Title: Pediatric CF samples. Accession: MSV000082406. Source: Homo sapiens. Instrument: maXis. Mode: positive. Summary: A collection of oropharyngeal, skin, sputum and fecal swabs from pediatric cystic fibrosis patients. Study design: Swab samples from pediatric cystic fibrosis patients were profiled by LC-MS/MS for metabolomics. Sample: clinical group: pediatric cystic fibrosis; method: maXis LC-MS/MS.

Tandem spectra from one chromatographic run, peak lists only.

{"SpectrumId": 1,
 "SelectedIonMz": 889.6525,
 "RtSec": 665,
 "masses": [87.041,115.076,117.090,157.122,175.131,186.123,226.954,233.174,250.201,291.211,319.195,331.251,337.760,442.333,447.284,465.352,498.358,533.324,563.385,572.389,679.457,715.569,735.481,737.500,764.552,796.555,853.596,854.586,885.601,885.705,886.120,886.640,886.705,887.597,888.097,889.653],
 "heights": [12,34,35,49,71,12,22,43,11,25,11,11,12,13,13,14,12,12,17,15,13,11,11,11,11,12,13,14,39,17,14,33,22,99,100,86]}

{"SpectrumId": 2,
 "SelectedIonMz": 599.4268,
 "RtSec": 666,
 "masses": [82.072,94.079,133.106,145.101,151.112,159.115,175.109,179.105,183.101,195.103,201.085,205.080,217.120,225.160,277.176,301.141,313.186,314.140,315.155,317.172,318.169,319.185,331.208,343.225,351.227,389.259,411.360,412.365,429.333,443.347,444.353,485.355,563.365,596.484,597.474,599.419],
 "heights": [5,5,5,10,14,5,6,10,6,8,6,5,7,6,8,5,6,7,27,67,5,91,9,7,5,6,35,8,9,100,34,25,7,5,16,23]}

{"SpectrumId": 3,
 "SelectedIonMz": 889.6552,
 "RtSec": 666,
 "masses": [115.074,117.090,157.123,175.132,176.144,177.147,186.123,200.124,227.199,229.140,233.177,272.272,291.221,307.259,331.216,367.274,387.230,389.249,425.315,429.270,483.457,505.334,541.389,556.402,679.457,707.642,764.570,853.592,885.109,885.617,885.709,886.612,886.683,887.593,888.096,889.662],
 "heights": [15,37,24,59,12,14,16,15,17,14,24,11,22,17,11,10,11,12,13,11,10,18,10,13,20,10,15,11,12,24,14,22,11,83,60,100]}

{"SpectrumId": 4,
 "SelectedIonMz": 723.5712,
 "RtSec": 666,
 "masses": [111.080,133.005,133.087,150.070,182.068,184.082,199.128,211.122,238.124,239.060,243.135,249.145,262.197,263.246,267.162,280.256,308.266,377.229,378.233,382.158,418.366,422.229,443.270,467.371,501.346,532.452,587.457,655.471,713.605,719.537,720.498,721.332,721.455,721.551,721.614,723.574],
 "heights": [4,7,6,5,6,6,5,4,5,5,5,8,5,5,4,5,4,14,6,5,5,6,5,5,4,4,5,6,5,7,5,5,5,23,4,100]}

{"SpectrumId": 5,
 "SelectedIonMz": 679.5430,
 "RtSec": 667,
 "masses": [100.115,107.083,113.059,139.031,146.104,149.099,151.105,152.108,155.140,157.091,158.969,183.100,197.079,213.073,247.170,251.164,283.267,285.127,298.218,327.185,338.124,341.220,349.171,365.136,366.134,377.238,397.261,495.401,543.400,608.493,643.417,676.461,676.514,677.494,677.525,679.549],
 "heights": [5,5,5,5,5,5,7,5,6,6,6,6,5,5,5,9,5,5,7,7,5,5,5,15,5,6,8,5,5,7,5,10,7,18,24,100]}

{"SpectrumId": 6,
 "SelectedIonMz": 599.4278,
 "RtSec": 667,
 "masses": [113.058,121.061,135.114,151.109,153.091,157.125,159.079,179.108,183.102,201.086,205.080,225.156,279.194,301.175,315.156,316.161,317.170,318.173,319.186,331.205,343.221,411.361,412.362,443.348,444.346,485.353,505.328,599.424],
 "heights": [4,3,3,9,3,3,3,3,4,7,3,5,5,4,4,4,21,5,100,3,5,14,10,58,30,13,6,16]}

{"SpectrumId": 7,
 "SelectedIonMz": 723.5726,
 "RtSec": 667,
 "masses": [99.042,113.068,120.048,130.160,134.132,159.118,179.180,183.136,187.140,193.124,197.137,221.140,227.201,233.153,236.089,241.214,262.244,291.199,292.098,307.273,308.262,309.277,317.172,343.218,371.230,375.256,434.359,469.283,538.964,578.374,607.443,720.469,721.463,721.553,721.827,723.573],
 "heights": [3,3,3,3,4,3,3,3,3,4,3,3,3,3,3,6,7,3,3,3,4,3,3,3,3,3,3,3,3,3,3,4,4,30,3,100]}

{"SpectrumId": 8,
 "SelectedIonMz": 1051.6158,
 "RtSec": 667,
 "masses": [133.084,165.126,168.077,177.131,275.161,291.210,321.176,418.331,432.254,454.043,455.039,470.942,483.368,504.311,510.087,519.269,527.110,545.425,617.416,620.384,639.224,644.440,647.432,696.289,758.020,777.552,844.033,849.580,855.613,859.670,949.487,1047.718,1048.730,1049.605,1049.733,1051.613],
 "heights": [4,5,4,4,4,4,3,4,4,5,3,5,4,4,4,4,8,3,3,6,6,4,3,4,5,3,4,4,3,4,4,5,5,28,4,100]}

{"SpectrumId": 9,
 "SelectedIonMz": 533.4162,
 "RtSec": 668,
 "masses": [184.865,226.949,235.128,258.958,282.279,295.202,337.096,341.010,524.075,530.375,531.345,531.387,533.418],
 "heights": [4,4,6,6,12,4,7,5,5,6,9,29,100]}

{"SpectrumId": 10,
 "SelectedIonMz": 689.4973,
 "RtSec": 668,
 "masses": [99.080,111.094,158.963,161.089,189.110,195.121,223.130,227.171,281.247,298.240,312.321,329.206,371.220,375.221,379.254,385.243,392.330,401.235,402.240,403.243,405.256,406.225,406.272,408.369,431.275,431.376,517.380,518.396,629.443,632.499,685.497,686.504,687.405,687.472,687.515,689.497],
 "heights": [7,6,9,6,6,8,11,7,10,7,7,6,6,9,6,6,6,10,10,14,28,10,13,6,7,6,13,12,7,6,8,11,12,23,23,100]}

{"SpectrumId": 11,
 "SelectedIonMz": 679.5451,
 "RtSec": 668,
 "masses": [101.068,119.088,123.043,134.076,164.090,172.118,175.103,177.168,204.149,221.155,247.166,251.162,265.103,289.287,305.207,332.191,337.107,347.223,365.130,371.211,391.242,392.271,393.250,395.361,410.275,411.387,419.221,425.376,545.423,569.397,608.482,676.465,677.408,677.531,677.653,679.544],
 "heights": [5,3,4,4,4,4,4,3,4,7,4,5,5,4,3,4,7,3,16,4,4,4,5,5,4,3,5,4,10,4,8,7,4,27,4,100]}

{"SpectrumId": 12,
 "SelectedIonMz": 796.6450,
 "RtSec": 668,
 "masses": [109.100,111.118,122.076,127.149,133.085,158.966,164.121,177.110,183.213,184.072,216.930,221.148,225.163,226.958,227.200,228.199,229.219,271.225,301.181,310.285,359.271,362.265,367.207,431.301,455.376,459.294,502.365,515.369,538.291,547.425,586.799,735.525,792.559,793.525,795.046,796.649],
 "heights": [5,5,5,6,5,9,6,5,8,17,5,5,6,5,100,6,5,9,5,5,13,5,5,6,6,6,5,9,5,6,5,5,6,8,6,21]}

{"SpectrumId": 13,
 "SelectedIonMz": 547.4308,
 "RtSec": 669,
 "masses": [117.069,135.114,153.092,159.124,191.183,199.166,205.125,233.113,235.128,236.132,243.179,251.119,253.141,261.147,263.158,335.290,337.106,418.337,432.383,545.414,547.431],
 "heights": [5,6,3,5,6,4,3,14,100,20,3,3,3,6,8,3,6,4,5,24,51]}

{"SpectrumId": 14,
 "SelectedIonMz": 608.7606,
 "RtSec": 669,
 "masses": [117.089,157.104,157.122,175.137,186.122,215.143,233.173,291.218,313.195,320.191,331.206,371.239,380.241,389.251,390.254,409.776,429.280,438.283,438.779,445.281,447.289,448.298,503.319,505.332,506.341,545.380,546.356,554.368,563.371,564.380,605.460,606.468],
 "heights": [39,19,32,43,26,13,44,34,21,18,14,15,20,82,22,15,22,22,21,17,100,26,17,45,22,15,14,13,55,14,24,14]}

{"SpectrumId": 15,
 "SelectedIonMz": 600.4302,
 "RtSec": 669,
 "masses": [79.053,99.079,121.104,123.082,147.121,151.113,152.116,175.138,179.107,193.118,205.081,215.184,217.122,219.170,226.946,233.172,243.175,261.184,279.195,313.142,315.154,317.169,319.186,320.186,335.247,389.250,408.255,411.362,443.348,444.348,447.286,457.363,485.359,533.423,597.443,600.430],
 "heights": [3,7,4,4,4,14,5,3,6,3,4,4,8,4,3,8,6,23,14,4,4,5,100,9,4,3,3,21,49,12,5,3,12,4,3,22]}

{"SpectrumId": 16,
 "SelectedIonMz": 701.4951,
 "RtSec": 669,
 "masses": [121.103,137.067,184.074,199.132,201.129,207.110,208.125,245.231,247.126,264.263,289.170,293.137,310.133,343.225,354.990,366.147,390.242,391.248,401.226,415.206,417.219,419.234,420.243,446.261,455.354,459.376,519.400,527.417,585.442,632.512,633.463,670.507,697.550,698.484,699.527,701.495],
 "heights": [11,5,8,5,5,5,5,5,6,5,7,5,5,5,5,5,5,5,5,10,21,15,8,5,5,5,5,6,5,5,5,5,6,5,20,100]}

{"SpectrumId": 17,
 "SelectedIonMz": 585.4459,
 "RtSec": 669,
 "masses": [149.132,151.076,151.111,171.118,179.085,185.111,191.010,218.090,219.135,265.200,275.138,279.215,281.254,299.161,301.178,302.183,303.152,303.191,305.169,317.208,319.189,329.211,417.302,583.421,585.445],
 "heights": [4,3,5,4,4,4,4,4,4,4,6,5,3,11,100,8,9,10,18,3,4,8,4,9,26]}

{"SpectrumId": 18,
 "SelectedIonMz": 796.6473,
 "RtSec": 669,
 "masses": [112.048,133.083,165.093,177.114,184.072,226.947,227.199,228.204,267.150,280.095,381.181,383.218,469.317,551.417,571.433,646.443,733.526,793.547,794.533,794.593,796.646],
 "heights": [3,3,4,5,13,7,100,26,3,3,6,3,3,4,3,4,4,8,5,5,14]}

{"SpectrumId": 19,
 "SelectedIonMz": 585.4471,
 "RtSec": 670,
 "masses": [109.095,119.084,134.087,151.112,159.115,160.121,174.130,217.117,251.133,299.162,301.176,302.179,303.156,303.187,305.172,329.205,393.362,409.377,583.443,585.450],
 "heights": [3,6,4,8,4,4,3,4,4,8,100,12,7,8,6,6,4,3,6,27]}

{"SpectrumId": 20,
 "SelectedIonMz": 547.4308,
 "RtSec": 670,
 "masses": [81.034,85.068,131.067,149.093,161.125,181.126,196.103,207.133,223.136,233.113,235.130,236.132,237.132,237.164,249.154,261.145,262.153,263.154,264.168,280.260,289.169,296.982,337.105,356.121,485.398,545.415,547.437],
 "heights": [4,5,4,6,5,3,5,4,9,16,100,17,5,5,4,17,4,5,5,4,3,5,4,4,3,15,53]}

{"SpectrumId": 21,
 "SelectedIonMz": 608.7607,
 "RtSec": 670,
 "masses": [115.076,117.090,118.092,157.119,175.130,183.098,186.123,195.099,215.141,227.200,233.174,255.232,291.223,301.179,313.200,331.207,351.221,389.250,390.253,409.264,429.278,429.780,438.289,438.786,445.276,447.292,448.296,487.326,503.320,505.329,553.360,561.366,563.378,564.379,605.458,606.463],
 "heights": [17,49,14,15,17,13,19,14,13,15,25,15,27,12,13,43,15,71,14,50,14,14,24,46,19,100,23,13,16,44,15,16,42,27,35,15]}

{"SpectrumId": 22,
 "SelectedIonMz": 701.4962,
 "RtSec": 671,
 "masses": [96.091,124.084,163.149,167.106,168.104,171.994,180.114,208.139,215.067,226.952,245.104,262.166,264.265,281.134,291.196,313.222,324.267,333.198,349.179,361.193,411.357,413.282,417.226,418.226,419.243,429.338,443.352,463.360,477.340,509.409,531.407,543.394,631.478,698.518,699.515,701.499],
 "heights": [5,6,6,8,5,5,6,6,6,6,5,6,7,8,5,7,7,9,6,5,6,7,44,7,13,6,5,5,7,5,5,5,7,19,29,100]}

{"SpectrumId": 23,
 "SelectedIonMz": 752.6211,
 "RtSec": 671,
 "masses": [121.103,163.077,167.101,177.113,183.132,207.108,227.170,227.200,228.204,255.171,271.232,272.229,279.232,283.260,295.192,319.239,357.222,409.280,419.263,553.398,555.391,578.101,749.547,750.547,750.576,752.617],
 "heights": [4,4,3,5,4,3,6,100,16,3,5,4,4,5,3,4,3,4,4,3,3,3,4,7,7,12]}

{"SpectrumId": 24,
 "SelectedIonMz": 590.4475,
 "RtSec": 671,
 "masses": [112.088,119.075,133.099,157.120,173.133,228.204,261.145,262.147,275.128,275.159,276.163,277.143,289.174,302.184,303.156,303.192,305.172,306.178,307.178,308.234,314.229,317.165,319.188,333.221,389.292,395.379,413.381,417.337,460.383,545.412,587.431,587.547,588.431,588.505,588.552,590.444],
 "heights": [5,7,4,4,7,5,7,4,5,33,12,6,3,4,7,11,100,17,8,5,4,3,18,8,6,4,6,4,4,4,13,16,13,7,8,11]}

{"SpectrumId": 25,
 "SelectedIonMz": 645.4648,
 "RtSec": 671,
 "masses": [121.101,125.065,133.079,155.086,158.960,165.112,218.202,219.137,233.076,234.083,246.236,253.062,282.284,284.256,313.285,317.167,331.152,333.171,334.171,345.206,347.212,359.221,360.217,361.197,387.210,387.253,389.238,413.388,419.344,475.313,487.382,507.408,577.438,643.446,643.491,645.467],
 "heights": [4,3,2,2,5,2,2,3,18,6,3,3,2,3,3,3,4,24,4,3,2,4,3,8,3,7,6,2,3,2,5,2,3,14,8,100]}

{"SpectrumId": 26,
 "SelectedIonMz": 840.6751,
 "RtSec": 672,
 "masses": [113.134,117.091,126.132,133.086,157.121,161.114,177.086,179.119,202.082,226.945,227.200,228.200,255.223,275.198,283.262,293.207,316.294,343.375,405.182,443.275,485.269,485.346,487.271,505.357,554.356,580.533,585.345,633.404,643.451,673.534,717.478,803.547,837.558,838.565,838.647,840.669],
 "heights": [3,5,4,5,4,4,4,4,3,3,100,9,4,5,17,3,4,3,4,4,4,3,4,3,4,5,5,4,3,4,3,4,4,5,7,19]}

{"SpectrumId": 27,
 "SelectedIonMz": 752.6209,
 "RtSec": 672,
 "masses": [127.085,144.112,145.104,155.111,159.078,165.116,177.108,177.132,199.138,207.096,211.145,217.119,227.199,228.201,255.163,271.230,316.296,317.167,359.278,371.220,379.233,440.250,443.277,468.267,469.282,489.414,491.363,553.425,579.459,647.972,650.468,726.710,749.546,750.492,750.577,752.616],
 "heights": [4,4,3,4,3,4,3,4,4,3,3,6,100,15,3,6,4,4,4,4,4,4,5,5,5,4,4,3,3,3,3,3,8,3,4,9]}

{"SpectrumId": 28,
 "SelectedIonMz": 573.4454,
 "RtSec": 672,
 "masses": [95.090,113.060,134.093,144.095,175.145,236.052,240.245,257.159,261.146,262.153,263.148,272.130,273.146,279.239,287.167,289.179,303.195,317.222,319.219,372.160,372.299,411.366,412.377,571.433,573.451],
 "heights": [7,8,6,10,7,6,8,6,100,7,5,6,6,5,5,21,8,9,6,4,5,25,6,13,18]}

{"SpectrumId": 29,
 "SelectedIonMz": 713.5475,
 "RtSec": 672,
 "masses": [107.965,115.131,124.083,127.075,157.049,177.109,229.204,277.204,289.174,317.023,323.256,385.239,393.265,396.970,401.220,415.311,429.273,430.262,457.292,497.262,577.404,581.441,642.616,643.431,645.446,646.449,646.490,646.547,647.493,694.754,710.512,710.559,710.728,711.522,711.591,713.551],
 "heights": [6,6,6,7,6,6,8,6,5,7,19,6,6,6,5,6,8,11,6,6,6,5,5,8,37,10,10,9,5,5,6,7,6,17,11,100]}

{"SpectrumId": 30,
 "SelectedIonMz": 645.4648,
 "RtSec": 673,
 "masses": [125.059,125.095,125.132,135.122,153.088,185.111,209.113,213.120,214.154,233.075,249.114,261.151,261.229,284.280,285.141,294.177,315.190,319.180,328.191,331.158,333.168,335.184,345.193,359.220,361.200,362.248,385.249,387.246,391.244,392.311,430.354,443.342,642.488,642.583,643.450,645.464],
 "heights": [3,2,3,3,3,3,3,2,3,7,2,3,3,3,4,2,3,3,3,2,12,4,2,5,4,3,3,8,3,3,3,2,3,3,10,100]}

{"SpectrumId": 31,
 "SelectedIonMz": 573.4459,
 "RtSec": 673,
 "masses": [95.090,107.052,109.101,110.067,122.104,137.156,175.102,183.123,184.987,189.131,193.096,204.128,205.106,213.160,259.132,261.081,261.113,261.146,262.149,263.123,263.158,282.285,287.157,289.178,291.155,303.193,317.173,317.194,319.215,395.369,411.361,412.359,463.258,571.390,571.456,573.443],
 "heights": [5,6,3,5,6,3,4,5,4,4,3,4,4,4,5,4,7,100,20,3,7,3,3,22,6,7,3,4,4,3,62,12,4,4,10,44]}

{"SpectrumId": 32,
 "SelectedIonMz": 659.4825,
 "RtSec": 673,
 "masses": [125.061,141.089,159.113,175.111,192.898,199.126,216.929,227.194,247.095,247.165,255.160,267.159,301.131,317.149,325.218,329.209,345.204,346.242,357.222,365.135,373.201,373.226,375.210,377.197,401.230,403.245,404.255,405.269,417.335,486.354,593.590,632.466,638.426,656.511,657.463,659.483],
 "heights": [7,11,8,8,8,8,9,12,9,12,10,8,10,8,8,9,14,8,9,8,17,18,17,10,26,100,13,10,8,10,10,9,10,15,62,74]}

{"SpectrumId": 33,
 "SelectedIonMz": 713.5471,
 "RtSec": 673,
 "masses": [85.103,107.964,111.116,158.964,183.125,189.108,191.026,202.173,211.098,227.200,228.128,246.126,255.063,268.968,287.156,299.152,312.219,323.256,324.266,385.233,393.224,397.295,399.235,409.252,415.206,427.241,429.291,430.262,431.274,645.453,646.458,659.465,693.439,699.580,711.504,713.548],
 "heights": [4,5,6,4,4,4,5,6,5,9,4,4,5,4,5,4,4,15,5,4,7,4,4,4,5,4,6,5,4,19,12,5,6,4,9,100]}

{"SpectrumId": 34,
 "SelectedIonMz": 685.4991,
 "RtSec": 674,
 "masses": [108.081,119.083,124.085,137.059,151.093,167.101,207.075,219.091,243.131,249.113,257.148,292.219,301.177,313.160,315.278,329.206,375.217,376.251,399.210,401.224,402.230,403.244,405.281,429.260,449.319,527.409,529.404,559.446,569.448,592.578,615.444,682.507,682.537,683.424,683.482,685.508],
 "heights": [9,17,11,9,9,9,9,10,19,12,10,13,19,12,11,14,13,11,41,92,25,45,11,17,9,32,11,11,10,11,14,11,12,9,55,100]}

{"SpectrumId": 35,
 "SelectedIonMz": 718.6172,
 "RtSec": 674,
 "masses": [109.103,113.093,147.081,159.111,165.195,195.147,226.948,237.155,239.148,245.231,251.174,254.053,264.202,307.261,308.262,309.273,322.304,323.261,324.266,339.050,348.183,424.933,431.277,433.270,435.229,460.334,517.376,561.412,575.971,599.534,649.445,652.390,661.417,715.552,715.650,716.515],
 "heights": [9,7,7,7,8,9,11,8,8,8,7,10,8,100,23,12,8,46,19,9,7,9,9,8,13,8,8,10,8,7,7,9,8,31,8,19]}

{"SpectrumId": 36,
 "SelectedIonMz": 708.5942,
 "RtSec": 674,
 "masses": [93.067,108.128,110.104,130.097,135.116,157.047,175.109,226.949,227.199,228.203,253.138,271.232,279.159,296.998,315.128,365.132,375.242,379.976,381.201,401.229,419.242,421.278,427.241,451.353,499.361,541.436,574.440,639.469,673.537,688.546,705.450,705.515,705.561,705.632,706.541,708.591],
 "heights": [5,4,5,4,4,5,4,5,100,23,4,4,4,5,4,8,4,4,4,4,4,4,8,4,4,4,4,4,4,4,5,16,11,4,6,13]}

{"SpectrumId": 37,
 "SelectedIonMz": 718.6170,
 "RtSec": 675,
 "masses": [155.146,175.070,175.145,181.163,183.138,184.076,195.103,199.085,207.177,221.117,225.039,239.146,269.866,281.177,293.244,301.716,305.130,306.248,307.259,308.266,317.172,323.259,324.258,335.181,393.189,403.257,429.093,431.274,433.249,447.915,501.369,651.486,715.506,715.555,716.461,716.526],
 "heights": [9,7,8,10,9,22,10,7,8,7,8,18,7,8,9,9,19,7,100,20,13,44,17,8,8,11,8,11,8,8,9,7,40,24,7,13]}

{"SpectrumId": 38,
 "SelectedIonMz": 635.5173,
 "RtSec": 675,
 "masses": [112.082,129.087,134.103,142.080,151.097,158.964,167.094,174.077,181.176,205.117,209.116,219.174,227.161,247.173,275.158,284.230,309.269,321.164,321.215,335.172,337.105,347.219,348.221,395.368,490.355,493.372,576.429,589.458,609.757,631.490,632.448,632.530,632.567,633.416,633.470,635.519],
 "heights": [4,4,4,4,4,5,4,4,5,4,7,5,5,4,4,4,6,4,4,6,4,6,6,6,4,5,4,4,4,4,6,4,4,14,28,100]}

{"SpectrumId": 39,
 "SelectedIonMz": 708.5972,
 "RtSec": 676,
 "masses": [85.099,115.081,145.101,151.098,167.114,196.106,201.956,207.219,213.146,227.201,228.207,264.955,281.165,285.093,293.167,299.175,309.209,311.273,315.241,333.184,336.133,357.270,365.129,394.281,399.219,417.323,427.249,493.388,553.417,571.422,573.447,609.924,679.445,705.523,706.537,708.599],
 "heights": [3,4,3,3,3,4,3,4,4,100,20,3,4,5,3,3,3,4,4,4,4,4,7,4,5,4,3,4,4,3,4,3,3,8,7,12]}

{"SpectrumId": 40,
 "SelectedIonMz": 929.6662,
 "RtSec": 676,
 "masses": [99.078,101.098,117.089,118.089,233.174,244.165,249.171,251.183,273.188,291.218,301.195,327.673,328.761,357.766,386.814,387.234,390.261,447.297,493.381,503.328,505.328,562.347,618.950,679.477,717.460,764.559,765.580,790.566,795.546,848.632,853.578,926.702,927.207,927.667,928.153,929.664],
 "heights": [19,18,26,16,35,22,12,15,24,21,13,13,13,17,18,15,17,18,13,15,18,13,14,13,13,17,12,18,33,14,14,14,13,43,20,100]}
